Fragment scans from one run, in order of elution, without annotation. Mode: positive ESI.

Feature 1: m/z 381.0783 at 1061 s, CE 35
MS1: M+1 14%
# Strong (above 10% of base peak)
200.980	219.075	251.072	252.026	275.191	291.013	318.931	335.011	344.993	362.999

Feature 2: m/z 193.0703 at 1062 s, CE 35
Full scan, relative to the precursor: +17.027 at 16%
# Strong (above 10% of base peak)
128.878	156.878	164.915	174.876
# Weak (below 10%)
95.014	118.993	137.010	138.920	163.007	164.139

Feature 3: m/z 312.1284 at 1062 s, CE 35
# Strong (above 10% of base peak)
130.014	183.017	270.841	293.975
# Weak (below 10%)
147.062	164.992	266.251	284.209	293.299	294.848

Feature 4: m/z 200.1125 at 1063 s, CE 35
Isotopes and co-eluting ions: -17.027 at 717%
# Strong (above 10% of base peak)
154.011	164.077	172.149	182.016	182.988
# Weak (below 10%)
112.067	122.018	125.972	129.961	152.127

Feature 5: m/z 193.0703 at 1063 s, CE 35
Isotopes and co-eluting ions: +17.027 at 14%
# Strong (above 10% of base peak)
146.823	156.904	174.877
# Weak (below 10%)
128.924	138.994	162.870	164.100	164.838

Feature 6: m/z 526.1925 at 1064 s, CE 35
# Strong (above 10% of base peak)
352.167	364.054	396.994	409.067	460.905	507.988
# Weak (below 10%)
304.042	336.814	478.196	482.118

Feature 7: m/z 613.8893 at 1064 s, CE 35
# Strong (above 10% of base peak)
269.217	274.258	275.078	362.054	393.054	485.021	499.022	585.518	596.138	597.557

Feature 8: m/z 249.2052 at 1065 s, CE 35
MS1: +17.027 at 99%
# Strong (above 10% of base peak)
114.882	116.883	173.018	230.999
# Weak (below 10%)
100.937	190.861	193.170	202.827	204.040	232.083

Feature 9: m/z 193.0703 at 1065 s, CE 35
# Strong (above 10% of base peak)
146.174	146.873	156.819	164.941	174.938
# Weak (below 10%)
94.979	128.944	139.025	162.948	176.130

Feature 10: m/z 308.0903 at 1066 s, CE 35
# Strong (above 10% of base peak)
161.966	178.954	233.007
# Weak (below 10%)
144.007	290.104

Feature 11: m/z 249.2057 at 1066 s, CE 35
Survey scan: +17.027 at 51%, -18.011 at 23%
# Strong (above 10% of base peak)
114.991	116.979	172.969	231.032
# Weak (below 10%)
101.028	174.832	188.959	192.996	203.098	231.936

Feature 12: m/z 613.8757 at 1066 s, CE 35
# Strong (above 10% of base peak)
355.177	356.259	387.756	405.955	481.401	484.382	485.001	576.731	596.552	597.310

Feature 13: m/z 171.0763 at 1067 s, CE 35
# Strong (above 10% of base peak)
88.994	125.103	128.846	138.915	147.907	152.972
# Weak (below 10%)
90.962	135.027	143.042	154.177

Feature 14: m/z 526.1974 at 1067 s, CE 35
# Strong (above 10% of base peak)
346.021	364.048	378.894	397.062	480.014	507.905
# Weak (below 10%)
292.921	336.972	361.848	391.984

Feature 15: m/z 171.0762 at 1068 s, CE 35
# Strong (above 10% of base peak)
83.025	89.032	125.092	128.825	139.024	152.833
# Weak (below 10%)
87.039	99.003	109.009	143.042

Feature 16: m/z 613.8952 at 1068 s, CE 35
# Strong (above 10% of base peak)
232.155	329.023	393.918	438.953	484.017	551.042	595.771

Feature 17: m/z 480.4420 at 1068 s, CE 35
# Strong (above 10% of base peak)
305.056	318.065	346.714	351.047	376.180	381.879	420.493	462.180
# Weak (below 10%)
205.194	301.097

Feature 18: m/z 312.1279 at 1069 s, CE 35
# Strong (above 10% of base peak)
165.004	182.996	270.979
# Weak (below 10%)
128.979	129.897	146.987	284.063	294.016	295.273	302.886

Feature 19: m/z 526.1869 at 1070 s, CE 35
# Strong (above 10% of base peak)
243.872	336.839	363.980	392.108	396.919	427.818	490.137
# Weak (below 10%)
300.306	316.148	418.263

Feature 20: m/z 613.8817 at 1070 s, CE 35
# Strong (above 10% of base peak)
335.161	354.948	356.312	422.082	451.900	481.117	483.992	485.463	537.182	548.365

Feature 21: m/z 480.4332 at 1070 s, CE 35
# Strong (above 10% of base peak)
346.068	350.906	462.355
# Weak (below 10%)
182.102	276.191	376.087	382.086	390.121	414.178	434.201

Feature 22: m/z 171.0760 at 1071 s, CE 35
# Strong (above 10% of base peak)
68.945	71.939	88.973	110.977	124.962	138.908	152.990
# Weak (below 10%)
80.951	115.037	153.964

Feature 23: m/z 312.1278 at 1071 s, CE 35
# Strong (above 10% of base peak)
183.002	270.987
# Weak (below 10%)
130.032	147.031	165.041	284.230	294.100	295.131

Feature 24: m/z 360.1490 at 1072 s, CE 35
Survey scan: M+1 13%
# Strong (above 10% of base peak)
289.022	324.127	324.911	342.341	343.007
# Weak (below 10%)
162.996	180.102	198.153	258.773	341.333

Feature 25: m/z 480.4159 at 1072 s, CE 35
# Strong (above 10% of base peak)
182.033	261.312	318.073	333.206	351.007	376.171	462.264
# Weak (below 10%)
278.885	421.163	463.028

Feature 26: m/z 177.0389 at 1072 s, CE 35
# Strong (above 10% of base peak)
140.904
# Weak (below 10%)
94.934	129.023	149.016	158.885

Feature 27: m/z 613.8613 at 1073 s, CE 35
# Strong (above 10% of base peak)
376.136	422.178	479.668	485.447	495.316	516.005	569.698	595.182	596.289	597.239

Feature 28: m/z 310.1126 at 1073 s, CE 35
# Strong (above 10% of base peak)
129.931	164.054	181.111	235.119	264.014	292.067	293.068
# Weak (below 10%)
117.877	178.997	274.188

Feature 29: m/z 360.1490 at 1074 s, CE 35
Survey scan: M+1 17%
# Strong (above 10% of base peak)
198.175	289.014	324.185	324.943	342.248	342.870
# Weak (below 10%)
162.961	258.878	299.994	341.386

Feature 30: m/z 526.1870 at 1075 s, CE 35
# Strong (above 10% of base peak)
244.157	304.358	306.990	334.174	337.088	350.217	363.326	364.080	392.101	397.102

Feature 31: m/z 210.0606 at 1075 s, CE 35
# Strong (above 10% of base peak)
192.845
# Weak (below 10%)
174.875

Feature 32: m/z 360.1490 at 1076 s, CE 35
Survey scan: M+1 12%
# Strong (above 10% of base peak)
289.132	323.966	324.867	342.199	342.906
# Weak (below 10%)
144.941	180.072	198.166	288.356	341.263

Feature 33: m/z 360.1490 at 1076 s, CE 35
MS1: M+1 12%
# Strong (above 10% of base peak)
315.253	325.794	343.021	343.884
# Weak (below 10%)
199.256	270.965	290.120	302.009	307.976	317.120

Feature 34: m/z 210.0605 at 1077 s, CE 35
# Strong (above 10% of base peak)
192.831
# Weak (below 10%)
174.993

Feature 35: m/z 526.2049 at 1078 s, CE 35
# Strong (above 10% of base peak)
244.123	364.141	397.119	422.302	507.957
# Weak (below 10%)
182.103	336.924	346.077	352.246	410.141

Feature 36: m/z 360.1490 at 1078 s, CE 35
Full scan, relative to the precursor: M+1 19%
# Strong (above 10% of base peak)
307.794	317.147	325.258	325.984	343.088	343.871
# Weak (below 10%)
167.195	270.928	285.078	302.016

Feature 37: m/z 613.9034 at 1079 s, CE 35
# Strong (above 10% of base peak)
355.314	356.095	422.057	434.142	438.191	452.018	463.363	484.267	494.194	594.025

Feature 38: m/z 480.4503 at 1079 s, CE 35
# Strong (above 10% of base peak)
351.039	376.188	389.719	435.939	462.037
# Weak (below 10%)
287.831	332.238	345.660	348.747	420.050

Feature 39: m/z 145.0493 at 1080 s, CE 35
# Strong (above 10% of base peak)
98.914	126.878

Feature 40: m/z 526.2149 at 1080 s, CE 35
# Strong (above 10% of base peak)
243.951	303.966	350.171	363.945	379.093	396.804	484.940
# Weak (below 10%)
397.407	405.718	477.816

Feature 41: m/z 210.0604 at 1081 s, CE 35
# Strong (above 10% of base peak)
192.901
# Weak (below 10%)
174.934

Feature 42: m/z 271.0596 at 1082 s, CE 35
# Strong (above 10% of base peak)
120.994	144.870	152.952	203.081	224.947	229.031	230.012	243.021	252.140	253.033

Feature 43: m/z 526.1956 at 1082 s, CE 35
# Strong (above 10% of base peak)
303.921	336.743	363.985	365.189	379.944	391.796	397.107	452.388
# Weak (below 10%)
346.244	350.020

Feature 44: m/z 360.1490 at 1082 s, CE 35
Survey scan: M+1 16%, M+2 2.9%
# Strong (above 10% of base peak)
326.071	343.351
# Weak (below 10%)
126.997	130.073	199.120	232.228	270.978	299.132	302.321	307.263

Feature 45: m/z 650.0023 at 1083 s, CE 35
# Strong (above 10% of base peak)
389.204	551.864	631.541

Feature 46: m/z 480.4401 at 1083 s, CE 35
# Strong (above 10% of base peak)
182.055	345.972	350.938	375.844	420.956	462.013
# Weak (below 10%)
165.082	315.904	348.267	436.235

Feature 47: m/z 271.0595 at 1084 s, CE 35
# Strong (above 10% of base peak)
144.975	152.994	163.005	203.116	225.048	229.046	230.046	243.148	252.095	253.103

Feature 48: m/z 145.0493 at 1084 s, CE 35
# Strong (above 10% of base peak)
98.924	126.913

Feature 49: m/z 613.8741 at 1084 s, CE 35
# Strong (above 10% of base peak)
362.292	438.218	479.896	484.422	517.143	573.069	595.071	597.297

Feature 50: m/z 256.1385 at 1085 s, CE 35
# Strong (above 10% of base peak)
123.935	210.136	211.974	238.130	239.078
# Weak (below 10%)
114.034	130.149	155.076	196.082	228.136

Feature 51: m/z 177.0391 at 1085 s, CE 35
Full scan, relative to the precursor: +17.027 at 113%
# Strong (above 10% of base peak)
140.888
# Weak (below 10%)
94.897	129.047	148.997

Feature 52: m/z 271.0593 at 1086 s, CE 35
# Strong (above 10% of base peak)
145.019	152.922	203.042	224.997	228.994	229.962	252.182	253.056
# Weak (below 10%)
118.994	243.067

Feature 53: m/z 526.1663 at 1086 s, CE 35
# Strong (above 10% of base peak)
182.112	184.187	244.038	303.889	350.064	363.947	397.013	435.433	461.089
# Weak (below 10%)
277.200

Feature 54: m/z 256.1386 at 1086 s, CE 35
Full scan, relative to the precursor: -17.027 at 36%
# Strong (above 10% of base peak)
123.914	210.122	212.014	238.180	239.093
# Weak (below 10%)
130.091	155.085	189.230	196.113	228.078

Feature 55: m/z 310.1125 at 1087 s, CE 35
# Strong (above 10% of base peak)
130.031	180.967	264.000	291.962	292.978
# Weak (below 10%)
117.934	163.817	179.004	259.769	268.944

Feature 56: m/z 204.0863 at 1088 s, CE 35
# Strong (above 10% of base peak)
84.878	113.967	126.017	137.959	143.937	145.012	156.078	167.971	185.993	187.031

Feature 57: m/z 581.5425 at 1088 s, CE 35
# Strong (above 10% of base peak)
239.056	285.040	377.221	389.961	401.277	404.906	419.226	451.851	499.609	562.385

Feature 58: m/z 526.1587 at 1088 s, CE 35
# Strong (above 10% of base peak)
303.916	316.069	336.730	350.160	363.843	396.927	508.065
# Weak (below 10%)
356.220	360.887	435.871

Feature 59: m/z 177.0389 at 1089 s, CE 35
# Strong (above 10% of base peak)
140.887
# Weak (below 10%)
95.000	128.964	148.977	158.872

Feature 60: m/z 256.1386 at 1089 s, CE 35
# Strong (above 10% of base peak)
123.964	210.140	228.147	238.019	238.927
# Weak (below 10%)
130.078	155.004	196.152	212.023	221.183

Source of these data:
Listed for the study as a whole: Petroselinum crispum, blank sample
Mass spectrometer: LTQ-FT (Thermo Fisher Scientific)
Sample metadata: organism: Petroselinum crispum; tissue: shoot; treatment: greenhouse grown
Dataset: LC-MS analysis of parsley
